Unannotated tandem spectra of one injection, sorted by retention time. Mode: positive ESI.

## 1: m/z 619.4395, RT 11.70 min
123.0425	2
132.9883	1
137.0592	2
164.0740	1
181.0813	1
193.0826	1
195.0980	2
197.0767	1
209.0788	1
223.0976	1
235.1330	1
237.1105	2
277.1082	1
279.1538	1
289.1136	1
305.2073	1
311.1453	1
313.1589	1
321.1234	1
323.1417	1
325.1609	1
329.1564	2
335.1624	1
339.1824	1
357.1612	1
361.2726	1
381.1879	1
429.2155	1
445.3335	1
477.9901	1
559.5115	1
616.5381	1
617.3240	2
617.4263	3
619.4382	100

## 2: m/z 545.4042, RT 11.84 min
123.0434	4
132.9885	1
137.0567	2
181.0863	1
193.0843	1
195.0995	2
197.0780	2
209.0820	1
211.0948	1
239.0898	1
239.1246	1
251.1215	1
255.1169	2
267.1208	1
277.1114	1
281.1335	1
283.1251	1
311.1447	1
313.1652	1
487.3595	1
487.4184	1
543.2856	1
543.3779	2
543.4081	2
545.4038	100

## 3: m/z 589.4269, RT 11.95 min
104.9952	1
123.0416	5
124.0470	1
137.0550	2
139.0740	2
163.0760	1
179.0713	1
181.0826	4
195.0992	2
197.0769	1
209.0788	2
209.1184	2
235.0901	1
237.1107	4
251.1233	2
255.1194	3
267.1159	2
269.1368	1
271.1151	2
283.1145	2
291.1542	1
293.1295	2
307.1514	2
325.1643	2
329.1580	2
341.1521	2
385.2241	1
529.4628	2
587.3371	1
587.3906	3
587.4559	3
587.5022	3
589.4282	100

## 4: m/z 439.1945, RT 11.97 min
121.0620	50
123.0421	100
137.0580	46
163.0720	32
179.0673	76
179.1063	67
181.0824	56
193.0847	61
195.1025	33
197.0769	26
207.0983	37
209.0784	89
221.1175	61
223.0886	31
235.1284	38
237.1120	89
239.1018	26
249.1057	67
251.0856	60
251.1222	42
253.1045	22
267.1205	72
283.1212	28
293.1339	24
295.1513	38
309.1303	37
309.1650	41
311.1462	31
333.2002	39
351.1770	25
371.1714	23
379.1642	23
379.2095	31
437.2370	76

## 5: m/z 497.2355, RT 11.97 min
121.0616	60
123.0408	75
137.0584	44
139.0763	25
163.0743	54
177.0878	28
179.0676	54
181.0833	82
191.1053	34
193.0822	60
195.0982	32
197.0808	28
207.0976	41
209.0788	67
223.0934	56
225.0732	22
235.1292	55
237.1099	100
239.1274	22
251.1271	33
253.1046	45
253.1413	26
255.1216	39
265.1439	24
267.1234	44
268.1234	23
283.1158	21
293.1349	25
295.1542	50
309.1339	46
337.1624	27
337.2014	28
367.1710	38
495.2536	77
495.4424	25
497.2380	42

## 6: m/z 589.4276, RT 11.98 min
123.0407	6
135.0446	1
137.0571	2
165.0491	1
179.0674	2
181.0852	1
183.0636	1
193.0867	2
195.1012	2
197.0770	3
205.0862	1
209.0784	3
223.0965	2
235.1302	2
249.1078	1
255.1181	1
291.1590	1
295.1569	2
297.1328	1
311.1476	1
325.1660	2
329.1602	2
533.3054	2
587.3611	2
587.4125	3
587.4604	3
589.4277	100

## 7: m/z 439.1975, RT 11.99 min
121.0646	22
123.0420	100
137.0564	17
149.0546	17
161.0947	19
163.0700	17
179.0675	40
179.1053	29
181.0838	45
183.0588	19
191.0716	18
193.0844	29
195.0580	18
195.1012	46
197.0775	32
207.1001	31
209.0792	84
221.1182	29
223.0546	19
237.1093	30
238.1223	19
249.1100	31
251.0823	20
251.1313	21
255.1189	28
265.1050	41
267.1214	34
277.1429	17
279.1147	17
281.1008	16
295.1507	21
309.1313	28
309.1735	24
379.1310	22
379.1799	21
437.1902	35

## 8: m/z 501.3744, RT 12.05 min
123.0423	5
137.0577	4
177.0877	2
179.0684	1
179.1107	1
181.0853	5
193.0830	2
195.1016	2
197.0761	2
209.0816	1
209.1153	1
211.0925	1
223.0938	3
237.1108	2
255.1220	2
259.1244	1
295.1564	3
305.1663	1
307.1610	1
311.1426	1
367.1687	2
369.1931	2
445.3254	1
499.3220	1
499.3568	3
501.3745	100

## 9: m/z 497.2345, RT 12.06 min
121.0638	22
123.0429	100
137.0585	52
164.0843	21
179.0653	32
179.1066	28
181.0804	37
191.0722	19
193.0847	62
195.0603	17
195.0992	30
197.0782	35
209.0797	53
211.0960	18
223.0919	34
237.1140	47
238.1178	21
249.1109	23
251.0877	21
251.1255	36
253.1061	39
253.1408	18
255.1240	19
263.1273	19
267.1203	25
279.1337	23
281.1364	23
295.1486	36
311.1459	27
311.1769	16
321.1659	24
365.1994	17
439.2479	16
495.2780	25
495.5750	16
497.2401	19

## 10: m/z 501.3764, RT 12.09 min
121.0635	2
123.0416	4
124.0534	1
135.0703	1
137.0581	3
151.0753	1
163.0721	1
165.0526	1
165.0865	1
169.0461	1
181.0847	6
193.0823	2
195.0980	1
197.0776	3
209.0800	2
221.1141	1
235.1322	3
237.1088	4
255.1206	4
277.1447	1
283.1146	2
295.1523	3
305.1561	2
309.1642	1
313.1317	1
327.1801	1
337.1596	1
369.1912	1
443.3459	1
499.2540	1
499.3675	2
501.3759	100

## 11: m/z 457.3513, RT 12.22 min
80.0199	1
121.0609	2
123.0436	5
137.0583	4
165.0537	3
179.0686	2
179.0998	2
181.0849	4
183.0628	2
195.1018	2
197.0820	4
197.1124	1
209.0764	5
212.2012	2
223.0954	4
237.1139	3
239.1304	2
253.1047	1
253.1414	3
255.1189	2
261.1327	2
267.1246	2
269.1360	2
293.1402	1
295.1552	3
297.1340	2
323.1485	1
455.2576	2
455.3287	2
457.3510	100

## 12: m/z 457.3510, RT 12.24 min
90.9789	2
123.0431	9
125.0199	3
137.0560	4
164.0828	2
165.0509	2
178.0953	2
179.0662	2
179.1048	2
181.0849	3
183.0603	2
193.0826	2
197.0789	2
209.0779	9
211.0933	3
221.1132	3
223.0934	2
225.1080	2
231.0609	2
235.1322	3
237.1103	2
251.1269	2
255.1244	2
265.1421	2
267.1147	2
307.1568	2
455.2212	4
457.3504	100

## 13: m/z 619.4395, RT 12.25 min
123.0429	2
137.0569	2
153.0536	1
158.9628	1
193.0829	3
197.0767	2
207.0993	2
209.0775	2
237.1129	1
249.1092	1
253.1457	2
255.1219	2
291.1592	2
299.2109	1
307.1091	1
309.1253	1
313.1627	1
323.1534	1
329.1572	4
331.1347	1
349.1613	1
415.9776	2
435.1987	1
478.0019	1
539.9927	2
616.4664	1
617.3037	2
617.3718	2
617.4279	5
619.4385	100

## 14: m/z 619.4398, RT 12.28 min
90.9797	1
120.9885	1
123.0429	3
165.0515	2
191.0678	1
195.0979	2
224.1001	2
226.9520	2
237.1051	2
253.1434	1
255.1205	2
283.1145	1
293.1371	2
295.1496	3
307.1516	2
313.1635	2
319.1872	2
325.1296	1
391.2024	2
539.9948	4
617.3228	2
617.4093	2
619.4393	100

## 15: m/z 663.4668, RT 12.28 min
90.9776	2
123.0416	3
132.9880	3
137.0587	4
195.0967	4
197.0824	3
209.0776	2
216.9278	2
226.9551	5
235.1252	2
237.1083	4
249.1068	2
251.1796	3
253.1073	2
277.1427	2
283.1151	2
291.1587	2
322.1418	2
329.1557	4
351.1756	3
363.1782	3
367.1704	2
393.1937	2
660.4749	2
661.3461	2
661.4163	2
661.4531	3
663.4664	100

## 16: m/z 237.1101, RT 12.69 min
97.9688	13
106.9918	6
113.9638	20
114.9702	5
116.9760	5
122.9642	7
126.9709	5
128.9509	8
130.0081	14
131.9300	9
132.0038	6
139.9637	6
141.9588	100
142.9613	7
143.9584	6
144.9819	4
145.9298	6
148.0192	4
149.9412	6
157.9748	4
158.0031	27
158.9618	28
159.9693	44
160.9669	6
163.9405	5
169.0858	5
172.9562	6
176.0145	4
176.9725	6
181.0834	8
182.9847	8
186.9571	18
193.0839	5
195.0995	6
209.0794	5
237.1102	7

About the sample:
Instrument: maXis
Run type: standard
Method: LC-MS/MS positive mode, maXis Q-ToF
Material: synthetic N-acyl amide mixture from C10:0 fatty acid
Title: Synthetic mixtures of acyl amides
Tags: acyl amides, lipid
Repository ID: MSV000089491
